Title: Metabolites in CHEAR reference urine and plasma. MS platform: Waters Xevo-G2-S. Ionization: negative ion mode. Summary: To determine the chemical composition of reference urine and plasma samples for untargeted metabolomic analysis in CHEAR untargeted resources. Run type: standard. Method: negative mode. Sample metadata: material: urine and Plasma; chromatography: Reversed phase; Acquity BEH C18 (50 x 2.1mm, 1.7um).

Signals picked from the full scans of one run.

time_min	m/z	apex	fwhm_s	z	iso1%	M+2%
2.87	406.980	2.0e3	22	-	-	-
2.87	395.022	1.9e3	9	-	-	-
2.87	394.983	1.7e3	6	-	-	-
2.89	372.993	3.7e3	13	-	-	-
2.89	345.002	3.6e3	8	-	-	-
2.89	595.005	3.3e3	6	-	-	-
2.89	289.002	3.3e3	17	-	-	-
2.89	472.988	3.1e3	7	-	-	-
2.89	304.986	3.1e3	8	-	-	-
2.89	557.008	3.0e3	9	-	-	-
2.89	427.011	2.9e3	23	-	-	-
2.89	463.007	2.7e3	20	-	-	-
2.89	546.998	2.7e3	14	-	-	-
2.89	295.003	2.7e3	25	-	-	-
2.89	751.036	2.5e3	9	-	-	-
2.89	322.983	2.5e3	7	-	-	-
2.89	401.020	2.5e3	11	-	-	-
2.89	603.034	2.5e3	7	-	-	-
2.89	753.021	2.5e3	6	-	-	-
2.89	501.029	2.5e3	10	-	-	-
2.89	260.995	2.4e3	5	-	-	-
2.89	414.986	2.3e3	6	-	-	-
2.89	212.996	2.3e3	9	-	-	-
2.89	170.992	2.3e3	9	-	-	-
2.89	499.028	2.2e3	11	-	-	-
2.89	451.035	2.1e3	10	-	-	-
2.89	346.982	2.1e3	10	-	-	-
2.89	236.983	2.0e3	12	-	-	-
2.89	639.005	2.0e3	8	-	-	-
2.91	455.016	3.6e3	28	-	-	-
2.91	380.999	3.5e3	32	-	-	-
2.91	545.001	3.4e3	12	-	-	-
2.91	313.000	3.4e3	10	-	-	-
2.91	464.991	3.2e3	6	-	-	-
2.91	286.998	3.1e3	6	-	-	-
2.91	487.024	3.0e3	35	-	-	-
2.91	675.028	2.8e3	18	-	-	-
2.91	513.028	2.8e3	24	-	-	-
2.91	721.031	2.5e3	18	-	-	-
2.91	553.003	2.4e3	9	-	-	-
2.91	919.044	2.1e3	5	-	-	-
2.91	520.994	1.8e3	13	-	-	-
2.91	505.026	1.8e3	8	-	-	-
2.92	306.999	3.4e3	6	-	-	-
2.92	305.006	3.2e3	14	-	-	-
2.92	597.018	2.7e3	21	-	-	-
2.92	451.014	2.7e3	12	-	-	-
2.92	494.997	2.6e3	5	-	-	-
2.92	357.015	2.6e3	21	-	-	-
2.92	492.996	2.4e3	9	-	-	-
2.92	377.010	2.3e3	18	-	-	-
2.92	565.022	2.2e3	8	-	-	-
2.92	647.007	2.1e3	7	-	-	-
2.92	717.009	1.9e3	13	-	-	-
2.92	568.997	1.7e3	11	-	-	-
2.92	564.985	1.5e3	5	-	-	-
2.94	491.003	2.9e3	27	-	-	-
2.94	291.889	2.9e3	14	-	-	-
2.94	563.005	2.8e3	13	-	-	-
2.94	401.006	2.8e3	6	-	-	-
2.94	452.984	2.2e3	7	-	-	-
2.94	489.022	2.2e3	12	-	-	-
2.94	757.011	2.0e3	8	-	-	-
2.94	631.023	2.0e3	8	-	-	-
2.94	586.992	1.9e3	10	-	-	-
2.94	817.042	1.8e3	9	-	-	-
2.96	661.019	3.7e3	8	-	-	-
2.96	230.986	3.1e3	34	-	-	-
2.96	473.013	3.1e3	10	-	-	-
2.96	335.009	3.0e3	9	-	-	-
2.96	457.007	2.8e3	8	-	-	-
2.96	425.003	2.8e3	9	-	-	-
2.96	262.998	2.7e3	8	-	-	-
2.96	382.990	2.6e3	4	-	-	-
2.96	256.988	2.6e3	11	-	-	-
2.96	422.993	2.4e3	7	-	-	-
2.96	539.003	2.4e3	20	-	-	-
2.96	697.033	2.3e3	17	-	-	-
2.96	306.983	2.3e3	5	-	-	-
2.96	681.035	2.2e3	8	-	-	-
2.96	200.999	2.0e3	12	-	-	-
2.96	585.033	1.9e3	7	-	-	-
2.96	591.025	1.9e3	9	-	-	-
2.96	294.981	1.8e3	7	-	-	-
2.96	546.987	1.8e3	12	-	-	-
2.96	615.001	1.8e3	8	-	-	-
2.96	213.004	1.4e3	11	-	-	-
2.97	336.992	3.8e3	6	-	-	-
2.97	361.009	3.4e3	10	-	-	-
2.97	193.814	2.8e3	10	-	-	-
2.97	435.013	2.7e3	7	-	-	-
2.97	605.019	2.4e3	7	-	-	-
2.97	661.033	2.3e3	26	-	-	-
2.97	519.006	2.2e3	14	-	-	-
2.97	659.004	2.2e3	12	-	-	-
2.97	849.028	2.0e3	6	-	-	-
2.97	560.986	1.6e3	6	-	-	-
2.97	693.001	1.5e3	7	-	-	-
2.99	393.010	3.2e3	8	-	-	-
2.99	423.014	3.1e3	9	-	-	-
2.99	406.999	3.1e3	21	-	-	-
2.99	515.004	2.8e3	21	-	-	-
2.99	310.989	2.7e3	7	-	-	-
2.99	486.988	2.5e3	11	-	-	-
2.99	457.017	2.4e3	7	-	-	-
2.99	502.999	2.4e3	18	-	-	-
2.99	463.017	2.4e3	7	-	-	-
2.99	322.989	2.3e3	6	-	-	-
2.99	453.008	2.3e3	10	-	-	-
2.99	580.990	2.1e3	10	-	-	-
3.01	617.014	3.1e3	17	-	-	-
3.01	414.993	3.1e3	5	-	-	-
3.01	508.990	3.1e3	22	-	-	-
3.01	389.003	2.8e3	20	-	-	-
3.01	428.986	2.8e3	14	-	-	-
3.01	531.015	2.8e3	25	-	-	-
3.01	567.005	2.7e3	13	-	-	-
3.01	434.987	2.6e3	20	-	-	-
3.01	621.022	2.5e3	10	-	-	-
3.01	653.028	2.0e3	8	-	-	-
3.01	643.013	2.0e3	8	-	-	-
3.01	695.014	1.8e3	16	-	-	-
3.01	483.026	1.7e3	8	-	-	-
3.01	673.043	1.6e3	5	-	-	-
3.01	565.037	1.6e3	12	-	-	-
3.02	347.004	3.2e3	11	-	-	-
3.02	221.842	3.2e3	13	-	-	-
3.02	435.005	3.1e3	9	-	-	-
3.02	409.000	3.0e3	13	-	-	-
3.02	251.001	2.9e3	8	-	-	-
3.02	274.998	2.9e3	9	-	-	-
3.02	392.987	2.8e3	6	-	-	-
3.02	490.991	2.7e3	14	-	-	-
3.02	314.984	2.7e3	12	-	-	-
3.02	155.866	2.7e3	18	-	-	-
3.02	280.994	2.6e3	11	-	-	-
3.02	421.015	2.5e3	20	-	-	-
3.02	317.006	2.2e3	4	-	-	-
3.02	655.010	2.1e3	8	-	-	-
3.02	446.997	2.0e3	10	-	-	-
3.02	529.013	1.9e3	13	-	-	-
3.02	671.007	1.9e3	16	-	-	-
3.02	360.980	1.8e3	10	-	-	-
3.02	196.891	1.8e3	12	-	-	-
3.02	791.031	1.7e3	8	-	-	-
3.02	841.021	1.7e3	6	-	-	-
3.02	478.991	1.7e3	17	-	-	-
3.04	477.008	3.5e3	13	-	-	-
3.04	323.015	2.3e3	8	-	-	-
3.04	577.016	2.3e3	8	-	-	-
3.04	329.004	2.2e3	4	-	-	-
3.04	645.007	2.2e3	8	-	-	-
3.04	533.025	2.0e3	8	-	-	-
3.04	859.027	1.8e3	10	-	-	-
3.04	349.021	1.7e3	11	-	-	-
3.04	587.007	1.7e3	6	-	-	-
3.04	541.006	1.6e3	9	-	-	-
3.04	773.036	1.4e3	14	-	-	-
3.06	254.985	3.4e3	8	-	-	-
3.06	500.992	2.7e3	16	-	-	-
3.06	561.018	2.4e3	23	-	-	-
3.06	619.025	2.0e3	6	-	-	-
3.06	355.021	2.0e3	9	-	-	-
3.06	585.016	1.8e3	10	-	-	-
3.06	805.021	1.5e3	8	-	-	-
3.06	557.016	1.5e3	5	-	-	-
3.08	290.993	3.7e3	7	-	-	-
3.08	326.990	3.6e3	6	-	-	-
3.08	437.018	3.3e3	8	-	-	-
3.08	309.006	3.1e3	6	-	-	-
3.08	487.005	3.1e3	6	-	-	-
3.08	362.998	2.8e3	5	-	-	-
3.08	259.006	2.6e3	6	-	-	-
3.08	497.022	2.6e3	5	-	-	-
3.08	691.033	2.6e3	13	-	-	-
3.08	512.996	2.4e3	8	-	-	-
3.08	180.991	2.4e3	11	-	-	-
3.08	386.996	2.3e3	8	-	-	-
3.08	206.987	2.1e3	7	-	-	-
3.08	261.000	2.1e3	7	-	-	-
3.08	532.995	1.9e3	13	-	-	-
3.08	413.024	1.9e3	8	-	-	-
3.08	630.999	1.5e3	6	-	-	-
3.09	304.997	3.0e3	12	-	-	-
3.09	228.986	2.9e3	10	-	-	-
3.09	280.982	2.5e3	5	-	-	-
3.09	384.987	2.5e3	9	-	-	-
3.09	401.014	2.5e3	8	-	-	-
3.09	290.984	2.4e3	9	-	-	-
3.09	709.013	2.4e3	10	-	-	-
3.09	387.020	2.2e3	9	-	-	-
3.09	484.990	2.1e3	8	-	-	-
3.09	214.992	2.1e3	11	-	-	-
3.09	492.992	2.1e3	6	-	-	-
3.09	475.025	2.0e3	23	-	-	-
3.09	503.023	2.0e3	9	-	-	-
3.09	391.018	1.7e3	5	-	-	-
3.09	209.006	1.6e3	13	-	-	-
3.09	617.025	1.5e3	7	-	-	-
3.11	342.988	2.9e3	20	-	-	-
3.11	489.009	2.3e3	10	-	-	-
3.11	397.004	2.3e3	9	-	-	-
3.11	765.012	1.9e3	7	-	-	-
3.11	543.033	1.9e3	17	-	-	-
3.11	791.017	1.7e3	10	-	-	-
3.11	719.014	1.7e3	9	-	-	-
3.13	307.001	3.4e3	8	-	-	-
3.13	340.993	3.1e3	7	-	-	-
3.13	288.990	2.9e3	18	-	-	-
3.13	345.005	2.7e3	8	-	-	-
3.13	603.009	2.6e3	25	-	-	-
3.13	388.983	2.6e3	19	-	-	-
3.13	469.011	2.5e3	16	-	-	-
3.13	589.017	2.5e3	11	-	-	-
3.13	551.032	2.5e3	16	-	-	-
3.13	370.992	2.4e3	5	-	-	-
3.13	548.988	2.0e3	6	-	-	-
3.13	404.986	1.8e3	11	-	-	-
3.13	356.977	1.8e3	9	-	-	-
3.13	739.009	1.7e3	5	-	-	-
3.13	601.042	1.7e3	9	-	-	-
3.13	481.013	1.6e3	6	-	-	-
3.15	268.981	3.7e3	6	-	-	-
3.15	334.994	3.3e3	7	-	-	-
3.15	410.994	3.3e3	10	-	-	-
3.15	319.005	3.3e3	11	-	-	-
3.15	439.002	3.0e3	8	-	-	-
3.15	396.987	3.0e3	31	-	-	-
3.15	250.993	3.0e3	10	-	-	-
3.15	129.019	2.8e3	6	-	-	-
3.15	615.021	2.7e3	10	-	-	-
3.15	395.009	2.5e3	13	-	-	-
3.15	597.017	2.5e3	7	-	-	-
3.15	448.986	2.4e3	11	-	-	-
3.15	701.030	2.4e3	12	-	-	-
3.15	683.021	2.4e3	9	-	-	-
3.15	223.000	2.3e3	16	-	-	-
3.15	225.000	2.3e3	7	-	-	-
3.15	647.027	2.2e3	14	-	-	-
3.15	447.012	2.2e3	9	-	-	-
3.15	667.024	2.2e3	13	-	-	-
3.15	649.004	1.8e3	6	-	-	-
3.15	450.982	1.6e3	12	-	-	-
3.15	241.011	1.6e3	18	-	-	-
3.15	593.037	1.6e3	11	-	-	-
3.16	316.990	3.0e3	12	-	-	-
3.16	312.995	3.0e3	12	-	-	-
3.16	453.001	2.9e3	13	-	-	-
3.16	346.999	2.9e3	16	-	-	-
3.16	399.001	2.8e3	10	-	-	-
3.16	413.009	2.7e3	9	-	-	-
3.16	292.986	2.7e3	8	-	-	-
3.16	430.996	2.3e3	12	-	-	-
3.16	556.998	2.3e3	12	-	-	-
3.16	749.028	2.1e3	9	-	-	-
3.16	811.018	2.0e3	10	-	-	-
3.16	517.003	2.0e3	14	-	-	-
3.16	743.013	1.9e3	11	-	-	-
3.16	723.026	1.8e3	12	-	-	-
3.16	607.029	1.8e3	13	-	-	-
3.16	255.011	1.7e3	5	-	-	-
3.16	765.050	1.7e3	10	-	-	-
3.16	246.978	1.6e3	8	-	-	-
3.16	712.999	1.6e3	22	-	-	-
3.16	519.033	1.6e3	8	-	-	-
3.16	643.033	1.6e3	11	-	-	-
3.18	266.986	3.4e3	14	-	-	-
3.18	262.996	3.3e3	11	-	-	-
3.18	432.990	3.0e3	25	-	-	-
3.18	302.987	2.9e3	13	-	-	-
3.18	254.991	2.6e3	11	-	-	-
3.18	599.001	2.6e3	11	-	-	-
3.18	256.994	2.6e3	14	-	-	-
3.18	304.981	2.6e3	21	-	-	-
3.18	305.002	2.4e3	7	-	-	-
3.18	527.002	2.3e3	5	-	-	-
3.18	339.016	2.3e3	14	-	-	-
3.18	564.987	2.2e3	6	-	-	-
3.18	468.986	2.2e3	14	-	-	-
3.18	371.015	2.1e3	16	-	-	-
3.18	533.020	2.1e3	10	-	-	-
3.18	639.007	2.1e3	7	-	-	-
3.18	541.023	2.1e3	5	-	-	-
3.18	267.008	1.9e3	12	-	-	-
3.18	528.998	1.8e3	8	-	-	-
3.18	775.022	1.8e3	12	-	-	-
3.18	279.005	1.7e3	10	-	-	-
3.18	431.025	1.7e3	9	-	-	-
3.18	230.978	1.6e3	7	-	-	-
3.18	326.978	1.5e3	9	-	-	-
3.20	343.001	3.0e3	10	-	-	-
3.20	284.991	2.9e3	19	-	-	-
3.20	318.986	2.8e3	10	-	-	-
3.20	355.007	2.8e3	9	-	-	-
3.20	374.979	2.8e3	16	-	-	-
3.20	228.995	2.6e3	8	-	-	-
3.20	515.015	2.4e3	13	-	-	-
3.20	459.003	2.4e3	8	-	-	-
3.20	264.984	2.3e3	7	-	-	-
3.20	673.026	2.3e3	11	-	-	-
3.20	569.008	2.3e3	9	-	-	-
3.20	591.010	2.3e3	12	-	-	-
3.20	525.015	2.3e3	12	-	-	-
3.20	240.994	2.2e3	12	-	-	-
3.20	815.028	2.2e3	5	-	-	-
3.20	369.010	2.1e3	12	-	-	-
3.20	699.023	2.1e3	7	-	-	-
3.20	232.984	2.1e3	8	-	-	-
3.20	685.010	2.0e3	11	-	-	-
3.20	600.994	1.9e3	21	-	-	-
3.20	216.994	1.9e3	8	-	-	-
3.20	567.030	1.9e3	7	-	-	-
3.20	709.022	1.9e3	7	-	-	-
3.20	566.993	1.8e3	7	-	-	-
3.20	659.045	1.8e3	7	-	-	-
3.20	252.983	1.7e3	13	-	-	-
3.20	256.978	1.6e3	11	-	-	-
3.20	535.032	1.6e3	7	-	-	-
3.20	130.038	1.5e3	6	-	-	-
3.20	318.974	1.5e3	12	-	-	-
3.20	301.014	1.5e3	18	-	-	-
3.22	440.994	3.6e3	7	-	-	-
3.22	302.998	3.4e3	23	-	-	-
3.22	358.996	3.3e3	12	-	-	-
3.22	324.990	3.3e3	12	-	-	-
3.22	549.021	2.9e3	17	-	-	-
3.22	587.011	2.9e3	9	-	-	-
3.22	399.014	2.8e3	10	-	-	-
3.22	414.996	2.8e3	14	-	-	-
3.22	220.986	2.8e3	43	-	-	-
3.22	437.007	2.7e3	13	-	-	-
3.22	483.003	2.7e3	15	-	-	-
3.22	597.007	2.6e3	6	-	-	-
3.22	326.994	2.6e3	7	-	-	-
3.22	563.011	2.4e3	13	-	-	-
3.22	551.004	2.3e3	10	-	-	-
3.22	328.984	2.2e3	6	-	-	-
3.22	485.008	2.1e3	21	-	-	-
3.22	623.005	2.1e3	9	-	-	-
3.22	322.982	1.9e3	8	-	-	-
3.22	196.886	1.9e3	7	-	-	-
3.22	258.990	1.8e3	12	-	-	-
3.22	553.002	1.7e3	7	-	-	-
3.22	693.036	1.7e3	12	-	-	-
3.22	529.031	1.7e3	12	-	-	-
3.22	178.993	1.6e3	8	-	-	-
3.22	733.043	1.5e3	20	-	-	-
3.22	853.031	1.5e3	8	-	-	-
3.22	231.002	1.5e3	6	-	-	-
3.23	228.992	3.8e3	19	-	-	-
3.23	448.996	3.3e3	10	-	-	-
3.23	268.988	2.8e3	16	-	-	-
3.23	488.996	2.8e3	14	-	-	-
3.23	457.012	2.7e3	8	-	-	-
3.23	493.000	2.4e3	7	-	-	-
3.23	377.005	2.3e3	7	-	-	-
3.23	507.002	2.2e3	11	-	-	-
3.23	445.018	2.1e3	8	-	-	-
3.23	202.994	2.0e3	10	-	-	-
3.23	717.007	2.0e3	5	-	-	-
3.23	433.017	1.9e3	11	-	-	-
3.23	238.995	1.9e3	6	-	-	-
3.23	471.028	1.8e3	6	-	-	-
3.23	779.034	1.7e3	7	-	-	-
3.23	99.925	1.7e3	7	-	-	-
3.23	446.990	1.7e3	5	-	-	-
3.23	701.015	1.6e3	4	-	-	-
3.25	291.006	2.9e3	24	-	-	-
3.25	316.982	2.9e3	6	-	-	-
3.25	605.012	2.8e3	12	-	-	-
3.25	406.992	2.7e3	19	-	-	-
3.25	389.008	2.4e3	54	-	-	-
3.25	370.990	2.3e3	6	-	-	-
3.25	350.983	2.3e3	17	-	-	-
3.25	391.013	2.3e3	9	-	-	-
3.25	293.000	2.2e3	11	-	-	-
3.25	336.985	2.1e3	6	-	-	-
3.25	497.012	1.8e3	17	-	-	-
3.25	190.994	1.6e3	12	-	-	-
3.25	544.994	1.4e3	8	-	-	-
3.27	403.006	3.2e3	13	-	-	-
3.27	331.004	3.1e3	14	-	-	-
3.27	613.008	3.1e3	11	-	-	-
3.27	418.995	3.1e3	8	-	-	-
3.27	337.009	2.9e3	23	-	-	-
3.27	405.001	2.8e3	7	-	-	-
3.27	486.997	2.8e3	10	-	-	-
3.27	283.007	2.6e3	19	-	-	-
3.27	501.003	2.6e3	19	-	-	-
3.27	559.013	2.5e3	6	-	-	-
3.27	188.997	2.4e3	49	-	-	-
3.27	464.993	2.2e3	12	-	-	-
3.27	386.992	2.2e3	26	-	-	-
3.27	583.018	2.0e3	7	-	-	-
3.27	581.029	1.9e3	11	-	-	-
3.27	522.987	1.9e3	10	-	-	-
3.27	617.026	1.8e3	7	-	-	-
3.27	168.991	1.8e3	8	-	-	-
3.27	616.995	1.6e3	4	-	-	-
3.27	130.993	1.4e3	5	-	-	-
